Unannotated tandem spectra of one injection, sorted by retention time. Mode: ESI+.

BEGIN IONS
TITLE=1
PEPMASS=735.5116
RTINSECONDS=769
667.5294 100
668.5308 35
115.0735 18
669.5381 16
423.2619 16
725.5444 16
215.1280 16
286.1340 15
108.0883 15
502.5824 15
573.3638 14
669.5885 14
679.7965 14
87.0447 13
733.3398 13
612.4442 12
549.4804 11
588.3880 11
668.9662 11
131.0322 10
421.2237 10
405.1866 10
597.4783 10
93.0730 10
667.6024 10
189.0748 10
594.4744 10
650.4380 10
670.6016 10
481.8118 9
605.1606 9
662.9540 9
670.5341 9
185.0835 9
670.4221 8
733.6736 8
END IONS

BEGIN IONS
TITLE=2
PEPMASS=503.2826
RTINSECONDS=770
503.2837 100
457.2908 21
294.7448 14
117.9635 12
167.0114 12
501.4233 11
501.4634 11
452.7871 10
458.2806 10
411.1011 10
267.2327 10
474.3004 10
102.0814 10
167.0705 9
437.2426 9
256.1837 8
415.2243 8
399.2429 8
330.2791 8
272.1620 7
413.2279 7
501.3605 7
403.2433 5
380.2334 4
END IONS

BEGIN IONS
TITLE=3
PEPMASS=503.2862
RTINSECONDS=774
503.2831 100
457.2768 33
501.3724 20
198.1131 14
458.2850 13
392.9759 13
169.0863 12
400.2405 11
241.1028 11
287.2381 9
461.1809 9
255.2117 9
501.2244 9
501.2867 9
401.2589 9
103.1287 8
311.1615 8
336.2204 8
357.1974 8
399.2267 8
501.5048 8
369.0115 7
465.2538 7
341.2178 7
500.2858 6
501.4268 6
501.1265 6
495.4113 5
END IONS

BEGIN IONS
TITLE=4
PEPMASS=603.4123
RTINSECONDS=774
603.4069 100
546.4792 16
538.3865 15
600.8165 15
557.5011 14
193.1198 14
524.3467 12
399.2108 12
514.3128 12
117.9638 11
460.1185 11
177.1149 11
558.4167 11
422.3384 10
303.1211 10
601.5627 10
595.5900 9
469.5084 9
543.3563 9
601.4668 9
537.3953 8
487.3168 8
601.3951 5
END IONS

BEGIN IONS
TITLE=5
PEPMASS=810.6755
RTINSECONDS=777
184.0727 100
264.2693 69
673.5123 28
771.4954 27
630.6351 24
164.0117 21
265.2719 19
282.2751 18
185.0760 18
157.1225 15
184.0294 15
804.5635 15
631.6251 15
124.9977 14
388.2045 13
120.9637 12
200.1171 12
612.6030 12
804.3041 12
104.1136 12
184.1061 12
674.5358 12
792.6627 12
186.0710 12
633.6074 12
163.8102 12
615.6184 12
107.0878 11
771.5464 11
71.9669 11
563.3712 11
807.6806 11
808.6057 11
252.2656 10
807.9614 10
282.3055 10
END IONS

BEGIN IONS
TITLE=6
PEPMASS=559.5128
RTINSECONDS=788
559.5138 100
557.4485 33
219.1011 23
110.0306 19
380.2043 19
516.3575 18
324.2898 18
439.1795 17
140.0464 17
380.3400 17
198.0164 17
167.1468 16
233.1213 16
227.2015 15
171.1124 14
557.5249 14
281.3070 14
557.3967 14
249.1458 13
378.8489 13
515.3069 12
511.4321 11
457.2662 10
201.1138 8
END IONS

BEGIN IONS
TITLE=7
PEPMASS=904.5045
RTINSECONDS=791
836.5145 100
837.5195 72
904.5061 21
832.6493 20
283.0179 16
838.5194 15
768.5228 15
839.5323 14
141.0742 12
816.4502 12
226.9485 12
599.4833 12
645.4755 11
771.5032 11
834.5805 10
719.4916 10
305.9812 10
717.4882 10
821.6214 9
805.5582 9
818.5215 9
902.4869 9
833.7073 9
843.4927 9
134.0155 8
538.4339 8
184.0697 8
718.4949 8
880.2635 8
901.5997 8
430.9088 8
745.4506 8
670.8712 8
227.1959 7
794.5799 7
838.5903 7
END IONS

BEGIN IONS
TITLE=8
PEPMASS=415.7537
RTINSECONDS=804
367.1953 100
368.1958 24
250.9475 13
359.1656 13
369.2004 12
246.0653 11
240.2472 9
203.0244 9
295.1311 9
226.8935 9
184.0806 9
338.2043 8
377.1801 8
177.1589 8
309.9687 8
325.8640 8
330.1156 8
166.0616 8
174.8987 8
179.9686 8
378.2812 8
385.1926 8
364.2479 8
254.8579 8
267.0694 8
330.3396 7
163.0224 7
225.8676 7
312.0300 7
343.1612 7
382.7560 7
143.1121 7
165.0260 7
376.3582 7
180.9653 7
213.1663 7
END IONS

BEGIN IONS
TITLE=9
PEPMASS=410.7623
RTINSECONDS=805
343.1921 100
344.1938 37
361.2008 33
367.1993 23
215.9557 22
331.2083 19
383.3551 18
352.2647 16
208.0172 16
66.9723 16
383.1659 16
222.9018 15
327.0240 15
334.9549 15
121.1058 15
167.9860 15
320.8097 15
163.0427 14
368.3759 14
212.9428 14
218.0318 14
155.9882 14
266.8680 14
193.0525 14
227.9667 13
361.2683 13
80.0611 13
203.1208 13
213.0212 13
239.2346 13
332.0942 13
115.9617 13
290.9883 13
93.0744 13
209.0621 13
242.9911 13
END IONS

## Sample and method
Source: Mus musculus
MS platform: maXis
This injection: health: healthy; extract: methanol-water (1:1); method: extraction methanol-water (1:1); C18 positive ESI; genotype: specific pathogen free; sex: female
Title: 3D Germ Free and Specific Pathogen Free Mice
